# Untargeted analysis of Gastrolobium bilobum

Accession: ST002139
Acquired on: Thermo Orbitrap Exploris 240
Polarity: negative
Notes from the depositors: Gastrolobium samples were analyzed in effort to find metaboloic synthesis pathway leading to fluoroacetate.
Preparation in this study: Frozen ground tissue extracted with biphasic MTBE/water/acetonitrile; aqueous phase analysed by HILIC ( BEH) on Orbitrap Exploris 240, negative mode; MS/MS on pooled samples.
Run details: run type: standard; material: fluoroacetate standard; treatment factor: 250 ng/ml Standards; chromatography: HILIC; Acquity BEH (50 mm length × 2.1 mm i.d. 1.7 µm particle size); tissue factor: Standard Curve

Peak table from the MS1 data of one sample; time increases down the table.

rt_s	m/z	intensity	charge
114	558.8867	6.9e4	-
114	598.8532	6.2e4	-
114	578.8688	5.7e4	-
114	469.9136	4.0e4	-
114	666.8408	3.5e4	-
114	536.8840	1.5e5	-
114	317.9514	1.4e5	-
114	385.9388	1.1e5	-
114	698.8656	9.2e4	2
114	203.0738	3.1e4	-
115	221.8006	3.7e4	-
115	777.8538	3.0e4	-
115	318.9523	5.7e4	-
115	743.8611	4.6e4	-
115	695.8575	4.2e4	-
115	729.8500	4.1e4	-
115	657.3866	7.0e4	-
115	725.8754	5.9e4	-
115	50.3251	5.8e4	-
115	675.8738	5.3e4	-
115	630.8789	4.9e4	-
115	641.8799	4.1e4	-
115	685.8639	3.9e4	-
115	57.8793	3.8e4	-
115	797.8371	3.3e4	-
115	894.8406	8.1e4	-
115	454.9272	4.3e4	-
115	709.8673	4.2e4	-
115	181.9764	3.7e4	-
115	831.8311	3.2e4	-
115	68.0016	1.0e5	-
115	732.8595	7.5e4	-
115	800.8463	5.6e4	-
115	766.8532	5.5e4	2
115	386.9398	4.4e4	-
115	834.8403	4.3e4	-
115	827.8582	2.6e4	-
115	792.8599	1.9e5	1
115	622.8910	1.7e5	2
115	860.8470	1.2e5	-
